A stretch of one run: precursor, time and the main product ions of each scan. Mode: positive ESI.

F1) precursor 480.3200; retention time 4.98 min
417.3057 100
462.4758 95
399.4403 88
365.3578 65
237.2931 38
435.4360 34
123.1189 33
463.3826 30
113.0916 21
383.3724 20
181.1905 15
339.3250 15
448.3959 14
422.4388 14
445.3789 13
267.2776 12
349.4267 12
169.1735 12

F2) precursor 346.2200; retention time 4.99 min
283.2226 100
301.2539 68
329.2377 63
328.3022 44
311.3178 15
272.3138 15
265.3148 13
171.1545 10
111.0114 10
123.1132 7
97.1288 7
113.1423 7
211.2421 6
125.1197 6
243.2632 6
195.1845 5
269.2312 5
155.1522 5

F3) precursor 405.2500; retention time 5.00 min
387.4157 100
342.3399 63
388.3852 37
341.3986 20
347.3957 15
324.3898 15
370.3994 13
292.2646 10
359.4214 9
99.0367 8
373.4356 8
386.4070 7
284.3194 6
153.0725 6
306.3700 6
165.2069 5
113.1503 5
155.1975 5

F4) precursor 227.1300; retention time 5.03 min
209.2478 100
169.1752 64
167.2054 44
185.1582 23
191.1935 22
210.0185 17
127.0802 11
113.1374 8
195.0891 7
153.1464 6
123.1335 4
199.0145 4
169.9109 3
171.0957 3
192.0113 2
140.1821 2
185.8808 2

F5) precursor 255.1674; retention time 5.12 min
195.2299 100
123.1312 40
222.2536 31
219.2524 16
166.0885 15
140.1522 14
223.1535 13
240.2977 9
137.0854 7
181.1896 7
196.2352 5
167.0752 4
139.1733 4
183.1190 4
180.1979 4
213.2619 4
125.1658 3
126.1465 3

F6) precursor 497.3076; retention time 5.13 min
421.2852 100
439.4106 67
271.1672 67
465.3940 65
479.4179 53
437.2798 36
195.1296 27
239.1954 26
423.3605 23
365.4086 18
409.3610 16
315.2866 13
157.1652 11
433.3055 11
283.2974 11
123.1523 9
227.2610 9
309.2892 8

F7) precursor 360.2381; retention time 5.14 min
315.2611 100
297.2694 90
343.3082 30
342.3676 29
325.2794 21
139.1022 19
125.0935 16
279.3019 16
239.2588 15
247.1961 12
123.1010 11
257.1543 10
99.1090 9
121.1451 7
97.1170 7
181.1367 6
270.3018 6
187.2323 6

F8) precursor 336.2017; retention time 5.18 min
318.2836 100
136.0840 32
319.2572 32
273.3060 29
301.2523 18
99.1094 16
123.1506 11
113.0949 9
300.0866 8
291.3533 7
139.1798 7
141.1361 7
131.1179 7
242.2686 6
121.1590 5
218.2620 5
115.1082 4
140.1389 4

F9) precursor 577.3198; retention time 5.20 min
503.3965 100
311.3264 48
445.3727 46
253.1920 43
371.2910 41
385.3238 39
313.2309 36
255.1622 24
325.2895 24
195.1405 22
369.3148 20
429.3590 19
545.4504 16
517.5024 15
181.0869 14
239.2088 14
443.2783 14
485.5087 13

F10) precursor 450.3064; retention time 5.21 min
432.4520 100
387.3417 85
405.4425 62
123.1659 61
369.4095 52
329.3465 31
415.2932 29
433.4630 20
353.4328 20
99.1145 19
113.1293 16
97.0230 14
155.1616 13
115.1533 12
368.7342 11
101.1168 11
137.0869 10
213.2719 9

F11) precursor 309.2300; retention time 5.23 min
291.2732 100
175.1994 97
117.1184 66
251.2555 52
193.1233 30
292.3575 13
209.2263 7
171.1840 7
277.2234 6
221.2320 6
267.2580 5
165.1367 5
211.2370 5
135.0588 5
294.3610 4
207.2167 3
232.1633 3
115.1313 3

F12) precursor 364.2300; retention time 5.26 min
346.3545 100
113.0824 65
301.3171 55
347.3184 32
318.8150 30
123.1191 27
99.0787 26
227.0893 22
97.0863 22
95.1151 22
169.2188 16
111.1378 16
107.1186 14
127.1366 12
101.1047 11
165.1794 9
183.1306 9
245.2690 9

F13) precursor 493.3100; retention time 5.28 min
435.4331 100
475.4736 53
417.3789 33
461.4023 30
419.3969 30
399.4515 22
285.2353 21
433.3878 16
448.5147 14
361.3798 14
287.2584 14
401.4572 14
430.4558 14
447.3460 12
227.2220 11
457.5370 10
359.3920 10
458.4902 10

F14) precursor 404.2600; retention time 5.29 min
341.2398 100
359.1968 44
386.3664 34
387.2961 25
330.3275 17
323.2609 12
307.3221 11
369.2931 10
123.1129 8
223.1996 8
157.0531 7
197.1129 7
195.1907 7
183.2288 7
283.2061 7
211.1887 6
255.2122 6
301.2195 6

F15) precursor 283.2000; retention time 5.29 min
265.2569 100
251.2637 17
207.1713 16
237.2296 8
223.1830 6
247.2113 6
119.0329 6
138.1582 4
225.2036 4
156.1400 4
266.2696 3
169.1712 3
255.2448 3

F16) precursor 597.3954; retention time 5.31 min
521.5137 100
503.5023 77
539.4517 32
215.1531 31
273.2343 29
520.8879 16
255.1785 14
181.1142 13
502.6935 11
485.5601 9
579.4846 9
123.1333 7
469.4900 6
467.5185 5
157.0314 5
271.1510 4
487.4771 4
329.2747 4

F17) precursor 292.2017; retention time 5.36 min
221.2709 100
274.2316 55
222.2405 41
275.3022 14
234.2605 5
247.2767 5
257.3181 4
115.0970 4
229.2343 3
190.1918 3
210.2216 2
217.2209 2

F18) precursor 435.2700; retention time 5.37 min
417.4679 100
403.3730 59
265.2364 52
390.3535 46
418.4471 27
372.3104 25
365.3491 22
377.4483 22
293.3387 21
399.3844 19
391.3216 16
400.3687 15
382.1665 13
289.3262 12
371.3967 12
361.3208 12
416.7756 12
323.1665 12

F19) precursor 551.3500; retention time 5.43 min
533.5558 100
493.5260 86
519.4205 83
477.4322 74
495.4687 56
475.4762 49
534.5529 46
423.5162 38
439.4769 37
419.4520 31
491.4666 31
345.3323 29
532.7357 28
343.3779 27
457.4806 26
327.3588 26
325.3756 25
403.4609 24

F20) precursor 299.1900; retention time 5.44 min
281.3219 100
253.2858 37
254.2859 16
239.2430 10
211.2463 9
138.1115 8
282.2663 8
265.2829 6
243.2539 4
171.1776 4
241.2857 3
266.3238 3
271.3097 3
123.1164 3
284.3218 2

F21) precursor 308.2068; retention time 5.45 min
290.3393 100
280.3227 13
140.1674 10
276.2401 9
248.2641 9
169.1022 8
272.3102 8
250.2433 6
236.2993 5
234.0425 4
194.1862 4
206.2640 4
292.0430 3
265.9352 3
120.9860 3
254.2732 2
179.2076 2
218.2446 2

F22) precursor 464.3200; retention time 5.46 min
401.3460 100
383.2536 58
419.2845 44
447.3635 42
446.4784 36
283.1938 19
367.3905 15
157.1952 11
123.0470 11
406.3536 10
251.3062 10
343.3939 8
213.1195 8
429.4944 8
418.4511 7
445.5239 6
432.3821 6
349.3770 5

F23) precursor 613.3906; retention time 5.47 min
537.4501 100
555.4574 40
519.5078 39
595.5099 37
358.2702 24
357.2449 22
356.2512 18
581.5253 16
181.1245 16
518.7468 13
289.2411 12
215.1818 12
553.5606 12
355.2618 10
483.2557 9
485.5371 9
273.1587 9
501.5422 8

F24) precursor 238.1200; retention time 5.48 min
156.1439 100
180.1856 23
220.2542 21
181.1452 6
221.2190 5
139.1630 4
124.0847 3
192.2298 3
182.1890 2
196.2470 2

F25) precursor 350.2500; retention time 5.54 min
332.2961 100
292.3225 64
287.2890 38
333.3160 22
276.3239 17
305.3241 12
315.3247 9
113.1447 9
97.1091 8
322.3315 7
253.1338 6
115.1553 6
269.3072 6
125.1570 5
101.1230 5
250.2566 5
102.1144 5
153.1208 4

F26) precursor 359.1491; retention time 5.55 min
251.2535 100
267.2169 55
341.3189 49
249.2523 34
127.0737 22
91.1090 20
145.1272 13
97.0995 11
231.1164 9
219.1617 7
342.2746 5
105.1066 5
314.3591 4
201.1328 4
109.0769 3
195.1472 3
85.0542 2
313.3468 2

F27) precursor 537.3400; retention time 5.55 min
300.0621 100
416.0368 86
299.0618 85
149.0447 61
282.0515 54
281.0508 48
360.0291 21
415.0352 21
167.0551 21
345.9763 17
150.0435 16
504.1073 15
223.0636 13
344.9754 12
221.0853 11
359.0285 9
97.0644 9
224.0637 7

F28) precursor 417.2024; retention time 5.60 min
399.4035 100
371.2883 69
372.4352 57
353.3766 36
329.3152 30
354.3355 24
400.4094 24
384.7044 17
265.1806 17
385.4093 16
283.2392 14
281.2632 11
359.4062 11
381.4700 10
357.4211 10
269.3069 10
383.4741 9
408.7541 8

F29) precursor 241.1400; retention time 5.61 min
223.1553 100
111.0648 28
195.2063 12
205.1908 7
183.1884 6
199.1823 5
169.2125 4
181.2193 4
113.1398 4
213.2101 4
209.1486 3
224.1368 3
167.1987 2
185.2340 2

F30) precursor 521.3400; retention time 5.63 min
485.5567 100
503.5449 24
463.4264 16
445.4188 15
489.4278 10
427.5167 9
461.5063 6
215.1893 6
123.0374 5
504.5184 5
409.3923 4
339.3566 4
197.2150 4
476.5023 4
512.7545 4
502.8386 4
494.2275 3
447.3788 3

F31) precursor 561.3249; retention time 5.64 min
487.4596 100
369.3781 76
311.2996 68
427.4157 55
253.2372 51
501.5193 41
429.4000 40
441.4194 33
195.1372 24
423.3900 19
297.2781 17
543.5285 16
355.3122 15
239.2191 13
255.2399 12
529.5479 11
383.3695 10
313.2708 10

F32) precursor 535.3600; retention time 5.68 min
503.4825 100
459.3811 91
517.5782 79
461.4132 59
477.3873 48
441.3603 47
403.3969 45
251.2634 43
211.2428 41
329.3598 40
229.2309 39
213.1442 37
215.2513 36
309.3214 34
423.4316 34
269.2461 27
123.1258 24
343.3455 24

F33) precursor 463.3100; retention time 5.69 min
405.4036 100
445.4609 98
446.3006 87
431.3958 39
400.4623 32
376.4104 31
403.4152 25
369.3353 25
399.4754 24
171.1972 24
418.5035 17
123.0906 16
444.4902 16
433.5136 15
327.2798 14
255.2944 14
305.2813 13
271.3345 13

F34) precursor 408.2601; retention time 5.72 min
390.4082 100
345.3619 68
363.4131 35
391.3588 26
389.4428 24
334.3416 21
113.1142 15
99.0698 15
362.4107 15
305.3655 14
320.3993 14
97.0963 14
123.0790 14
157.1214 12
329.3371 12
111.1094 10
115.1182 10
311.1395 9

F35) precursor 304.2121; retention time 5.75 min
287.2935 100
286.2745 76
269.3248 25
169.1784 11
192.2362 8
246.1611 8
213.2093 8
211.0102 7
245.2807 7
214.1786 6
248.0018 6
274.2992 6
272.3376 6
212.0954 5
268.0096 5
149.1710 5
188.1541 5
221.1487 5

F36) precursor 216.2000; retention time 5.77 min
189.1768 100
200.1237 63
201.1701 23
143.1846 20
189.9222 11
97.1033 8
201.8841 8
114.1090 7
116.0974 6
185.0904 5
187.2086 5
88.1203 4
213.7757 4
125.1370 3
142.1643 2
139.1520 2
172.2004 2

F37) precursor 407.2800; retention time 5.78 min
389.4361 100
304.3203 64
362.3459 50
305.2980 43
390.4413 32
292.3109 25
388.4645 24
334.3574 24
349.3950 22
361.3538 15
375.3936 14
371.3612 10
185.1526 10
343.3204 8
251.1723 7
157.1480 7
319.3846 7
331.3985 7

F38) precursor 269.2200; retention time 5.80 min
251.2660 100
123.0685 28
138.1523 24
209.2354 24
233.2486 19
180.1506 9
169.1303 4
165.1841 3
252.2745 3
139.1299 3
195.2496 3
215.2759 3
213.2358 3
109.1401 3
171.1180 3
237.2848 2
140.1618 2

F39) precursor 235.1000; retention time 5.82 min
217.0859 100
235.0966 28
121.0649 15
189.0910 14
177.1275 13
217.1230 13
217.1586 12
193.1585 12
179.0704 11
119.0492 11
189.1278 9
149.0598 9
207.1017 7
161.0600 6
161.1326 6
161.0959 6
151.0754 6
175.1116 6

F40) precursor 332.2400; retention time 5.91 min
169.1845 100
287.2367 34
151.1257 31
113.1124 30
269.2997 22
315.2665 22
170.0197 5
255.3056 5
272.2302 4
288.1547 4
167.2164 4
101.1066 4
109.1281 3
139.0737 3
137.1168 3
173.1738 3
141.1252 3
127.1451 3

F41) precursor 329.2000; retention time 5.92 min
311.3644 100
297.3386 60
123.1362 54
269.2339 27
255.3127 26
312.3905 18
213.1020 16
169.1594 16
253.2756 16
251.3063 14
228.2650 14
99.0167 11
181.2158 9
227.2322 9
299.3610 8
124.1390 7
238.9993 7
136.9928 7

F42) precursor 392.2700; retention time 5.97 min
292.2018 100
307.2128 53
308.2159 27
392.2727 19
289.2018 17
373.2602 14
123.0802 12
374.2651 12
100.1121 11
113.0598 11
290.2061 11
97.0649 11
99.0441 10
334.2126 6
350.2070 5
101.0599 4
95.0851 4
121.1009 4

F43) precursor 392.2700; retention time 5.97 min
292.2742 100
329.2214 49
374.3368 45
373.3712 42
289.3007 12
293.2661 10
290.2452 10
375.3025 9
347.2143 8
157.1031 7
295.3596 6
113.0387 6
334.3873 5
123.1049 5
313.3033 5
341.3172 4
141.1273 4
99.1265 4

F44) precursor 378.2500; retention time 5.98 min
360.2280 100
239.1978 58
140.1434 49
292.2020 41
266.2087 29
265.2133 25
332.2332 13
303.1895 12
277.1542 11
127.0725 11
294.1893 9
286.1546 7
293.2051 5
359.2527 5
276.1706 4
305.2446 4
153.0879 4
318.1805 4

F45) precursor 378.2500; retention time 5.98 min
292.2983 100
360.3248 79
239.2740 43
361.2869 40
140.1799 8
333.3523 4
359.3730 4
293.2566 4
343.3186 4
294.3245 4
332.3287 3
320.3985 3
346.3519 3
262.3119 2
113.1313 2
123.0909 2
157.0949 2

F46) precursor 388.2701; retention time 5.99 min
325.3239 100
371.3642 45
343.3878 37
314.3916 19
225.2268 14
207.2122 11
304.3778 11
353.3862 10
179.1043 9
123.1671 9
342.7330 7
285.2921 7
113.1029 6
356.3494 6
183.1775 5
167.1685 5
111.1231 4
311.3601 4

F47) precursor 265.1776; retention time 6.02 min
247.2265 100
233.2472 59
195.1512 26
219.2630 16
229.1372 15
207.2083 12
149.0866 12
129.0846 12
119.0975 11
205.2455 10
223.1734 10
237.2748 9
137.0744 8
248.1790 7
123.1452 7
191.1689 6
189.1911 6
221.2401 5

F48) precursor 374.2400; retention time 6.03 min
311.3232 100
329.2787 73
357.3935 67
356.4315 62
291.3639 53
339.3344 14
290.3287 9
297.3381 9
153.1424 8
171.1942 7
211.2311 6
314.3684 5
330.2965 5
316.3455 5
299.1147 5
125.0286 4
271.3326 4
109.0956 4

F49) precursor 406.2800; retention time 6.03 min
304.2557 100
361.2869 49
388.4062 45
343.3205 31
360.2877 26
389.3472 19
332.4042 11
99.0753 8
123.1185 6
387.3771 6
330.2519 6
371.4027 5
342.3779 5
305.2030 5
374.4453 5
151.1601 4
318.2079 3
376.4534 3

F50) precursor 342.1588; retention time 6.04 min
325.2597 100
297.3440 28
213.1286 12
307.3353 10
279.2740 10
310.3704 4
268.2834 3
326.2113 3
236.2088 3
284.3531 3
282.1939 3
225.2513 3
258.3103 3
138.1671 3
239.2531 2
228.2351 2
254.2973 2

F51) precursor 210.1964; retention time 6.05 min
192.2340 100
153.1893 95
150.1929 21
149.1594 7
154.0220 5

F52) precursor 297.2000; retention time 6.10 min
196.1777 100
279.3101 75
265.3234 60
253.3074 21
196.8412 14
261.3284 9
239.2969 9
169.1783 6
266.2184 6
233.2881 4
227.2860 3
183.1477 3
238.2089 2
209.2553 2
151.1987 2
181.1812 2

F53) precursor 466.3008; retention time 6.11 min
448.4262 100
403.3346 53
449.3086 50
421.3210 37
369.3193 36
123.0969 28
385.3689 27
419.4642 25
408.3901 22
157.0547 19
406.4590 16
387.3497 15
447.5225 14
353.2409 14
329.2732 12
392.3359 11
378.4108 11
351.3696 11

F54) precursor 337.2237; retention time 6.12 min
321.3618 100
320.3643 34
293.3532 30
254.2057 6
322.3615 6
138.1430 5
292.2127 4
259.2575 4
253.2856 3
323.3775 3
99.0868 3
278.3380 3
306.3775 2
242.3073 2

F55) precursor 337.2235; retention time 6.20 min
253.1373 100
252.1339 47
319.1851 26
292.2024 22
309.2011 7
318.2074 4
277.1770 4
123.0800 4
109.1012 3
97.0646 3
99.0918 3
136.0515 3
123.1165 3
140.1445 3
263.1635 2
279.1598 2
235.1298 2
139.0747 2

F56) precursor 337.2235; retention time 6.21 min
320.3295 100
319.3205 96
253.2496 26
292.3089 18
309.3736 14
252.2324 10
277.2978 4
291.2781 3
305.2795 3
321.2155 3
179.1758 3
263.2756 2

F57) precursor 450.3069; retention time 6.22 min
392.4130 100
432.4554 81
387.4219 73
405.3581 49
123.0794 24
433.3452 23
399.3723 17
369.3508 13
418.2792 12
157.1712 9
414.4759 9
372.3335 8
351.3254 8
393.3276 8
109.1480 8
377.3982 7
329.3351 6
371.3252 6

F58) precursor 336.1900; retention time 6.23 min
318.2862 100
252.1911 60
308.2629 18
319.3503 3
253.1005 2

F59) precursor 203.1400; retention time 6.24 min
155.1996 100
74.0943 71
185.2270 26
170.1720 16
175.2006 14
112.1404 13
161.1739 12
113.1547 12
143.1761 6
157.1165 4
184.2229 4

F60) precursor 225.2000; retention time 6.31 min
155.1809 100
208.2463 55
189.2425 16
179.2156 7
149.1895 6
138.1727 6
206.2372 5
208.9692 5
169.1341 4
165.1290 4
147.1847 4
99.0835 3
126.1458 3
153.1781 3
183.1706 2
193.1613 2

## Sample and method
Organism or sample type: Homo sapiens
Instrument: LTQ Orbitrap Velos
Study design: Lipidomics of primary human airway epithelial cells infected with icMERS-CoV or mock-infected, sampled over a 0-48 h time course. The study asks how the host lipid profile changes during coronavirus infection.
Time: 48 h
Material: primary human airway epithelial cells
Treatment: icMERS-CoV infection
Method: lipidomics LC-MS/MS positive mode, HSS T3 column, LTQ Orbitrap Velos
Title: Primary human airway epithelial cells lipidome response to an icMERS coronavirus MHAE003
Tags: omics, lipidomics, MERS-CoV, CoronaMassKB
